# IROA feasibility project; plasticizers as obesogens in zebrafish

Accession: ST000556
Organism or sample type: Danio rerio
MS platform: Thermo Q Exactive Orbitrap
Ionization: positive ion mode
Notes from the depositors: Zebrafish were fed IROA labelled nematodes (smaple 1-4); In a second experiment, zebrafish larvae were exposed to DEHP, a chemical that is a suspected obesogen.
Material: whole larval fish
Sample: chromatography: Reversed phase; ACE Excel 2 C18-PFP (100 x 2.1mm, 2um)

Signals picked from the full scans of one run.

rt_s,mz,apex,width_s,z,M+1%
3,81.045,7.4e5,2,-,-
4,144.982,5.5e6,1,-,-
4,146.980,2.4e6,1,-,-
4,74.096,1.8e6,1,-,-
4,103.955,4.4e5,1,-,-
4,110.521,1.9e7,1,1,13
4,109.023,1.2e7,1,-,-
4,434.229,1.0e7,1,1,27
4,406.748,3.2e6,1,2,47
4,287.888,2.3e6,1,-,-
4,200.995,1.3e6,1,-,-
4,758.565,1.1e6,1,1,49
4,247.166,6.7e5,1,-,-
4,88.076,6.0e5,1,-,-
4,406.250,5.0e5,1,-,-
4,419.754,4.5e5,1,-,-
4,101.071,2.2e6,1,-,-
4,124.087,1.0e6,1,-,-
4,242.284,4.6e5,1,-,-
4,166.097,4.1e5,1,-,-
4,110.020,2.0e8,1,-,-
4,89.507,6.4e7,1,-,-
4,111.020,3.4e7,1,-,-
4,109.522,1.9e7,1,-,-
4,112.018,1.4e7,1,-,-
4,89.008,6.1e6,1,-,-
4,90.507,4.7e6,1,-,-
4,88.509,4.1e6,1,-,-
4,90.009,3.3e6,1,-,-
4,113.017,2.2e6,1,-,-
4,91.505,1.9e6,1,-,-
4,111.519,1.6e6,1,-,-
4,138.995,1.2e6,1,-,-
4,172.956,1.1e6,1,-,-
4,104.107,8.7e5,1,-,-
4,163.990,8.6e5,1,-,-
4,78.999,5.9e5,1,-,-
4,117.028,5.7e5,1,-,-
4,117.139,5.2e5,1,-,-
4,98.512,2.2e8,1,-,-
4,182.985,4.8e7,1,1,5
4,141.958,3.6e7,1,1,2
4,98.014,2.5e7,1,-,-
4,90.526,1.8e7,1,-,-
4,99.512,1.7e7,1,-,-
4,113.963,1.5e7,1,1,2
4,97.515,1.4e7,1,-,-
4,99.013,1.4e7,1,1,5
4,102.034,1.1e7,1,-,-
4,77.999,8.9e6,1,-,-
4,100.510,6.4e6,1,-,-
4,81.521,5.3e6,1,-,-
4,154.990,5.3e6,1,1,4
4,181.988,4.6e6,1,-,-
4,140.961,4.5e6,1,-,-
4,159.969,4.0e6,1,1,4
4,167.012,3.1e6,1,1,5
4,180.990,2.8e6,1,-,-
4,139.963,2.5e6,1,-,-
4,87.004,2.5e6,1,-,-
4,112.967,2.0e6,1,-,-
4,186.981,1.7e6,1,-,-
4,101.509,1.2e6,1,-,-
4,100.011,1.1e6,1,-,-
4,148.474,1.1e6,1,-,-
4,77.500,9.8e5,1,-,-
4,131.974,8.4e5,1,-,-
4,108.518,7.9e5,1,-,-
4,136.966,6.9e5,1,-,-
4,139.988,6.0e5,1,-,-
4,286.891,6.0e5,1,-,-
4,158.972,5.8e5,1,-,-
4,105.520,5.6e5,1,-,-
4,77.001,5.4e5,1,-,-
4,153.993,5.1e5,1,-,-
4,157.479,4.9e5,1,-,-
4,224.011,4.8e5,1,-,-
4,72.937,4.6e5,1,-,-
4,92.522,4.6e5,1,-,-
4,86.506,4.6e5,1,-,-
4,145.954,4.5e5,1,-,-
4,100.932,4.3e5,1,-,-
4,137.987,4.3e5,1,-,-
4,142.977,4.2e5,1,-,-
4,131.533,4.2e5,1,-,-
4,162.998,6.2e5,12,-,-
5,158.961,2.3e6,11,-,-
5,171.992,1.8e6,3,1,4
5,130.966,1.8e6,2,1,1
5,199.987,5.1e5,3,-,-
5,148.977,6.9e5,17,-,-
25,159.969,1.2e6,27,-,-
28,140.068,6.4e5,29,-,-
33,139.982,6.4e5,28,-,-
33,176.013,4.6e5,2,1,4
34,148.019,1.5e6,2,-,-
34,120.023,4.0e6,3,1,2
34,143.040,1.3e6,3,1,5
34,158.002,4.2e6,3,1,4
34,130.008,3.8e6,3,1,4
